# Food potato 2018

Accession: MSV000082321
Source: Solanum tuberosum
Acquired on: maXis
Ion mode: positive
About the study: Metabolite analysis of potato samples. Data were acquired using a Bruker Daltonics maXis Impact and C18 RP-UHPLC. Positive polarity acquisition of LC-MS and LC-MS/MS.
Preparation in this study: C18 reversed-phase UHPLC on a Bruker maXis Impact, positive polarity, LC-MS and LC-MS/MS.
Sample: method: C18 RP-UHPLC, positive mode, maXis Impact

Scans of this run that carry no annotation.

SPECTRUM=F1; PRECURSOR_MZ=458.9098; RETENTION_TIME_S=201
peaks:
84.078 <34.3%>
86.093 <53.1%>
110.067 <57.3%>
120.076 <77.7%>
129.097 <100.0%>
147.107 <32.4%>
187.101 <47.3%>
207.105 <31.6%>
266.151 <34.5%>
271.051 <34.8%>
//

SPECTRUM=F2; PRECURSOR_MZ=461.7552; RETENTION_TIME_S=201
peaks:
84.078 <21.8%>
86.094 <33.1%>
110.067 <52.8%>
120.076 <100.0%>
129.097 <63.2%>
143.112 <20.5%>
187.101 <27.1%>
207.105 <35.8%>
266.151 <36.0%>
271.050 <25.2%>
//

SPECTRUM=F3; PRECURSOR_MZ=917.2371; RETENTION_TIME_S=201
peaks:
147.038 <5.0%>
271.050 <100.0%>
272.054 <16.8%>
289.060 <8.8%>
293.091 <6.5%>
301.060 <8.7%>
433.098 <16.1%>
755.191 <17.4%>
756.194 <7.4%>
917.236 <8.3%>
//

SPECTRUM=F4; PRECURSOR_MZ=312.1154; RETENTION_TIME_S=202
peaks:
117.030 <24.9%>
134.032 <4.5%>
145.025 <99.1%>
146.028 <7.5%>
149.055 <20.5%>
162.050 <2.0%>
177.050 <100.0%>
178.053 <9.3%>
//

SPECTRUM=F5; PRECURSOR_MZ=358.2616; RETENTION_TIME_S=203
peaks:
84.079 <4.0%>
86.095 <100.0%>
87.098 <9.2%>
110.069 <4.0%>
120.077 <9.3%>
129.098 <9.1%>
199.175 <31.6%>
200.177 <5.5%>
245.180 <13.9%>
//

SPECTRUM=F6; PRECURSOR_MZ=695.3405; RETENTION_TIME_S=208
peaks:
129.100 <49.8%>
130.047 <21.7%>
147.073 <51.4%>
183.146 <56.1%>
230.072 <92.5%>
326.165 <100.0%>
327.124 <36.9%>
502.291 <25.6%>
580.808 <58.2%>
581.310 <50.0%>
//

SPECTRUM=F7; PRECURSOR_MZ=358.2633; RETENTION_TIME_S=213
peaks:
86.095 <100.0%>
87.098 <4.0%>
132.098 <5.2%>
199.177 <60.5%>
200.180 <4.3%>
227.172 <6.0%>
245.181 <17.6%>
246.184 <2.5%>
//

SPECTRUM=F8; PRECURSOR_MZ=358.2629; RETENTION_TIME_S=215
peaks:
86.095 <100.0%>
87.098 <6.9%>
120.077 <3.6%>
129.100 <4.9%>
132.098 <8.2%>
199.177 <42.6%>
200.180 <4.5%>
227.171 <5.1%>
245.181 <15.5%>
//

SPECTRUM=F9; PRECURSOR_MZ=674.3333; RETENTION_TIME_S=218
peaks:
130.046 <59.5%>
136.072 <25.8%>
147.073 <91.8%>
200.098 <72.9%>
260.154 <39.0%>
263.133 <52.2%>
271.170 <41.1%>
299.165 <35.1%>
360.184 <100.0%>
361.187 <29.2%>
//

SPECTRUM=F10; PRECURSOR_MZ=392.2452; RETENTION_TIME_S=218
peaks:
86.094 <39.9%>
120.078 <100.0%>
121.081 <7.5%>
132.096 <2.6%>
166.083 <5.6%>
199.176 <12.3%>
233.160 <17.3%>
234.164 <2.5%>
279.164 <16.7%>
//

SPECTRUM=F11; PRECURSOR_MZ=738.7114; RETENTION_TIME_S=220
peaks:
129.099 <9.2%>
197.124 <9.2%>
300.113 <12.1%>
371.148 <9.4%>
425.230 <11.5%>
454.184 <9.5%>
472.195 <10.3%>
472.278 <100.0%>
473.281 <21.4%>
704.025 <9.9%>
//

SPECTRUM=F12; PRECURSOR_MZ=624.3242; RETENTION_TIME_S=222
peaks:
120.078 <12.5%>
129.099 <10.0%>
166.082 <20.4%>
185.160 <10.1%>
253.112 <20.3%>
326.164 <11.8%>
448.237 <7.1%>
539.993 <11.7%>
570.311 <10.3%>
622.014 <100.0%>
//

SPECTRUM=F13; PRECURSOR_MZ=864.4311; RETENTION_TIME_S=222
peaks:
185.161 <47.2%>
213.155 <100.0%>
227.097 <46.3%>
326.164 <32.0%>
701.816 <99.9%>
702.318 <76.7%>
702.820 <33.1%>
758.359 <32.8%>
758.859 <31.8%>
864.434 <30.7%>
//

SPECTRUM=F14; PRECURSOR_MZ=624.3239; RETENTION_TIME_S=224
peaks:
129.098 <2.0%>
475.981 <2.3%>
477.978 <4.5%>
539.993 <10.8%>
558.002 <3.9%>
622.014 <100.0%>
//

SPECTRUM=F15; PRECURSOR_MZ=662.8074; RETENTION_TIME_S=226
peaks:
70.064 <5.8%>
120.077 <6.6%>
129.099 <9.4%>
173.124 <37.4%>
201.117 <12.8%>
230.071 <7.7%>
263.132 <100.0%>
264.135 <17.4%>
359.112 <6.4%>
602.225 <6.7%>
//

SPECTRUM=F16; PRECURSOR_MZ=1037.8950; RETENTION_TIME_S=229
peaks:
110.069 <21.8%>
120.076 <14.6%>
130.062 <14.3%>
159.086 <25.7%>
221.097 <52.7%>
249.092 <100.0%>
320.128 <27.2%>
435.152 <69.9%>
436.155 <22.9%>
1037.895 <51.4%>
//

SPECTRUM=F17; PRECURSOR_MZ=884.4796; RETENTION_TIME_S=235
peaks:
85.027 <0.7%>
129.051 <1.7%>
147.061 <1.5%>
253.189 <2.5%>
271.199 <1.3%>
396.319 <0.9%>
414.328 <1.9%>
866.469 <1.3%>
867.471 <0.8%>
884.479 <100.0%>
//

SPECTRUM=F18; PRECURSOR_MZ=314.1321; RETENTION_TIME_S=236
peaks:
93.068 <7.2%>
103.052 <13.4%>
117.031 <21.1%>
121.062 <76.6%>
122.065 <5.8%>
145.025 <90.6%>
146.027 <8.7%>
149.056 <19.0%>
177.050 <100.0%>
178.054 <8.3%>
//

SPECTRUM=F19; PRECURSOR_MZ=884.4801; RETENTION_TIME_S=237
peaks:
129.052 <2.2%>
147.062 <1.9%>
253.190 <3.0%>
271.055 <1.4%>
271.199 <1.4%>
383.322 <1.0%>
396.317 <1.1%>
414.327 <1.9%>
882.469 <1.6%>
884.480 <100.0%>
//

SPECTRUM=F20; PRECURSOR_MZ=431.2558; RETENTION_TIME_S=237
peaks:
130.062 <21.1%>
132.077 <16.8%>
144.076 <27.4%>
159.088 <100.0%>
170.055 <37.2%>
187.082 <35.7%>
200.138 <18.9%>
227.149 <22.3%>
255.143 <22.0%>
272.170 <55.7%>
//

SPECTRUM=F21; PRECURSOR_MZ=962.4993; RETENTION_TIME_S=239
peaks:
318.105 <24.1%>
401.195 <47.1%>
532.233 <40.2%>
613.288 <34.4%>
631.297 <59.2%>
714.333 <44.1%>
732.343 <41.5%>
813.399 <53.4%>
831.409 <44.0%>
962.500 <100.0%>
//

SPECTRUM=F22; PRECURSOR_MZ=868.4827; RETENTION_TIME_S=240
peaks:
866.468 <28.7%>
868.484 <100.0%>
//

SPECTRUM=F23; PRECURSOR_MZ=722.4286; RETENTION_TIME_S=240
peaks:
120.077 <0.7%>
129.050 <1.2%>
129.099 <1.0%>
147.064 <0.9%>
157.097 <0.7%>
253.188 <1.7%>
704.415 <1.9%>
705.421 <1.2%>
720.412 <3.7%>
722.429 <100.0%>
//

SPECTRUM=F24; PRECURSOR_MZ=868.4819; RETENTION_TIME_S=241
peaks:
866.466 <3.5%>
868.482 <100.0%>
//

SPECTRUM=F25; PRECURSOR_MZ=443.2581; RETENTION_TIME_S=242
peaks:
85.026 <4.9%>
129.050 <3.5%>
398.331 <100.0%>
399.335 <32.8%>
400.337 <4.2%>
//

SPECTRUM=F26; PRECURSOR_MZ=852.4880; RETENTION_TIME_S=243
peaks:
850.472 <4.4%>
852.489 <100.0%>
//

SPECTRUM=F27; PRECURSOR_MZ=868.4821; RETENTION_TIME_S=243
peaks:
866.467 <0.8%>
868.482 <100.0%>
//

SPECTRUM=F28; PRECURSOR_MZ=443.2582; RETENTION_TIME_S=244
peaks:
85.027 <5.9%>
129.100 <8.2%>
136.073 <12.1%>
398.334 <100.0%>
399.336 <31.6%>
400.334 <4.7%>
//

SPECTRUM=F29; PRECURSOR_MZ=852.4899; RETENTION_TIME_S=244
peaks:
852.491 <100.0%>
852.880 <2.5%>
852.982 <1.8%>
//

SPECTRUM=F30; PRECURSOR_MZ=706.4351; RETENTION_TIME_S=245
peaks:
120.078 <0.7%>
129.099 <1.1%>
136.072 <1.5%>
263.131 <0.9%>
704.417 <1.8%>
706.436 <100.0%>
//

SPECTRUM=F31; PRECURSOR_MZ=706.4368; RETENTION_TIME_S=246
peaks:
86.096 <2.9%>
120.078 <3.8%>
129.098 <7.6%>
136.072 <12.2%>
166.081 <2.7%>
217.128 <4.1%>
263.134 <18.4%>
264.135 <2.9%>
704.422 <44.9%>
706.436 <100.0%>
//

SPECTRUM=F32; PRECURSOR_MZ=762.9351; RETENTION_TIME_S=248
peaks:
86.095 <38.6%>
169.093 <37.2%>
173.124 <70.2%>
187.141 <44.0%>
215.134 <28.1%>
245.181 <47.3%>
252.128 <100.0%>
270.139 <72.7%>
514.312 <79.2%>
631.843 <36.4%>
//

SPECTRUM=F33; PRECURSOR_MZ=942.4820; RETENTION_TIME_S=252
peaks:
129.100 <8.2%>
173.124 <4.9%>
201.120 <4.2%>
218.144 <9.8%>
894.502 <7.2%>
895.508 <5.0%>
938.489 <86.4%>
939.493 <100.0%>
940.495 <36.3%>
942.481 <37.0%>
//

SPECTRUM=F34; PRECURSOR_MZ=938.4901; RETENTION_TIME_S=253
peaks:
129.100 <1.6%>
173.126 <1.2%>
218.144 <1.8%>
821.474 <1.0%>
894.502 <5.4%>
895.505 <3.1%>
935.464 <2.4%>
935.963 <3.0%>
936.468 <2.2%>
938.490 <100.0%>
//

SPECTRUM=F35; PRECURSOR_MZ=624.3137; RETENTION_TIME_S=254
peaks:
120.078 <3.3%>
129.099 <6.4%>
173.124 <11.2%>
217.129 <4.6%>
245.123 <6.6%>
344.189 <4.5%>
477.978 <4.7%>
539.993 <11.2%>
558.005 <3.7%>
622.015 <100.0%>
//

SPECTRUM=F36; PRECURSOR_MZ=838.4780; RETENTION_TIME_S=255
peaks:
86.095 <0.5%>
129.100 <1.1%>
217.128 <0.6%>
245.124 <0.6%>
838.476 <100.0%>
//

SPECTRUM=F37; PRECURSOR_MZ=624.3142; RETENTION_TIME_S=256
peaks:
173.124 <3.0%>
245.123 <2.2%>
393.963 <2.0%>
475.983 <2.4%>
477.980 <3.8%>
539.995 <10.6%>
558.005 <3.6%>
622.016 <100.0%>
//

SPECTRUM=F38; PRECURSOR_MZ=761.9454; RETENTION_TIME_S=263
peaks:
86.095 <61.8%>
155.078 <64.1%>
173.124 <49.8%>
240.165 <47.0%>
245.181 <87.6%>
268.160 <93.9%>
381.242 <38.8%>
512.333 <100.0%>
513.335 <35.4%>
583.320 <31.7%>
//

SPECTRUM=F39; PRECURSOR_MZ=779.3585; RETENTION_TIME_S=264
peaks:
120.078 <47.6%>
129.100 <41.7%>
166.083 <39.5%>
173.125 <67.8%>
217.128 <62.0%>
245.122 <100.0%>
265.148 <55.6%>
344.191 <51.5%>
356.222 <45.7%>
509.264 <59.2%>
//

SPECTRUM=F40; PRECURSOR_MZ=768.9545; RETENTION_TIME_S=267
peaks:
86.095 <90.6%>
169.093 <98.6%>
173.125 <76.8%>
245.180 <100.0%>
282.175 <98.8%>
526.348 <33.6%>
590.328 <61.2%>
590.827 <33.9%>
646.867 <46.3%>
647.367 <49.3%>
//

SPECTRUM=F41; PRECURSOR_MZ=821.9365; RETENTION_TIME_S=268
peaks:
120.078 <84.0%>
229.113 <100.0%>
258.102 <42.9%>
276.128 <86.3%>
357.169 <69.1%>
375.179 <67.6%>
455.245 <65.9%>
522.247 <50.5%>
584.326 <56.6%>
821.938 <84.3%>
//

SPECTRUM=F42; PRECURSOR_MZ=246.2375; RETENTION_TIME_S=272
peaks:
88.074 <13.6%>
106.083 <7.0%>
202.212 <4.2%>
228.226 <31.9%>
246.237 <100.0%>
//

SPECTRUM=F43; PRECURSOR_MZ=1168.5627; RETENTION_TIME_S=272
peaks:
228.129 <60.1%>
542.246 <47.1%>
673.374 <100.0%>
772.442 <55.0%>
900.496 <92.5%>
901.496 <43.9%>
999.561 <68.5%>
1000.562 <37.7%>
1112.640 <42.9%>
1168.563 <87.0%>
//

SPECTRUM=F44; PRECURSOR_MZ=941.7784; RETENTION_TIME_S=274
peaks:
185.087 <51.0%>
203.097 <44.8%>
242.108 <100.0%>
325.144 <42.9%>
343.156 <93.0%>
454.183 <49.6%>
472.196 <79.2%>
490.207 <42.8%>
687.429 <46.5%>
941.778 <86.9%>
//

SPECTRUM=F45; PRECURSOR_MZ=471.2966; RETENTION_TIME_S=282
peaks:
84.080 <8.6%>
102.089 <100.0%>
103.092 <6.3%>
123.115 <35.5%>
124.115 <5.3%>
128.105 <12.0%>
184.162 <6.8%>
302.190 <5.9%>
424.304 <10.1%>
471.300 <51.1%>
//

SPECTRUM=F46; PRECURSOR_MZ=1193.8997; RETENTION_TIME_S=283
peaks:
228.130 <92.9%>
315.123 <30.2%>
357.169 <40.0%>
471.208 <29.9%>
542.245 <100.0%>
543.248 <29.3%>
655.328 <56.2%>
687.425 <31.2%>
756.370 <31.8%>
1193.899 <95.7%>
//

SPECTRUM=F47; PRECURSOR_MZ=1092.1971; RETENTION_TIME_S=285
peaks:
86.095 <22.5%>
116.068 <100.0%>
120.078 <21.0%>
136.073 <24.0%>
143.115 <11.3%>
187.139 <22.3%>
215.135 <7.5%>
229.149 <33.5%>
1063.429 <8.8%>
1092.192 <34.8%>
//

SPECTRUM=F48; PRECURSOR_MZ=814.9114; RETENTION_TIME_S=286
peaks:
120.078 <86.3%>
229.113 <100.0%>
258.103 <41.2%>
276.128 <74.8%>
326.165 <38.5%>
357.170 <58.9%>
375.179 <59.8%>
405.169 <38.4%>
522.245 <36.8%>
570.276 <53.8%>
//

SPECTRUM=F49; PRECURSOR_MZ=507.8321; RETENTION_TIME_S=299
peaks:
102.066 <9.6%>
124.078 <12.7%>
129.096 <5.9%>
131.086 <5.6%>
133.083 <5.9%>
136.074 <4.3%>
505.325 <100.0%>
506.329 <15.1%>
//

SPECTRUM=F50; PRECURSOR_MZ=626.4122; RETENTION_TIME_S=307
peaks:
146.092 <3.3%>
393.962 <2.7%>
476.989 <3.5%>
478.981 <6.8%>
539.990 <2.6%>
540.998 <10.5%>
559.006 <4.9%>
622.021 <3.7%>
623.021 <100.0%>
624.022 <29.8%>
//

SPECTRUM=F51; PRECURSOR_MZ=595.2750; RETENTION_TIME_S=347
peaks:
98.984 <17.4%>
121.099 <6.8%>
135.116 <9.3%>
147.114 <6.5%>
155.009 <5.3%>
173.016 <6.3%>
261.036 <5.9%>
261.215 <12.9%>
335.251 <100.0%>
336.258 <32.3%>
//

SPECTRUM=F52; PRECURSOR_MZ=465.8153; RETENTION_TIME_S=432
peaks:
89.061 <3.3%>
111.039 <3.6%>
133.084 <3.5%>
337.150 <3.7%>
463.298 <100.0%>
464.300 <30.0%>
//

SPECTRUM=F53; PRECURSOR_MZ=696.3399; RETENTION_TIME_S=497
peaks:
337.022 <2.6%>
393.080 <3.8%>
525.174 <5.8%>
581.240 <37.4%>
582.241 <9.9%>
637.300 <24.5%>
638.300 <8.1%>
659.282 <100.0%>
660.285 <23.6%>
677.286 <2.5%>
//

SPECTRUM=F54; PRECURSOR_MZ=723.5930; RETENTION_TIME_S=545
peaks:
723.598 <100.0%>
//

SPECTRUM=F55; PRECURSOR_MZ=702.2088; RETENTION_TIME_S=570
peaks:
223.063 <38.3%>
225.043 <19.3%>
285.006 <28.7%>
299.060 <40.4%>
355.069 <100.0%>
356.070 <37.6%>
357.068 <15.1%>
359.028 <34.5%>
371.098 <20.9%>
429.083 <19.1%>
//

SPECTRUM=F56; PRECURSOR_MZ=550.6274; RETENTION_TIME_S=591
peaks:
282.279 <2.9%>
550.626 <100.0%>
//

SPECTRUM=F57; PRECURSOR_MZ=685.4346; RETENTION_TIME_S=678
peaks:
685.434 <100.0%>
//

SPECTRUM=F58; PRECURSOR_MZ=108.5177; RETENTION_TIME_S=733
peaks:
57.936 <100.0%>
73.932 <17.9%>
74.939 <18.5%>
87.002 <27.9%>
88.005 <42.8%>
97.011 <41.4%>
99.948 <37.2%>
101.948 <56.8%>
102.956 <24.3%>
//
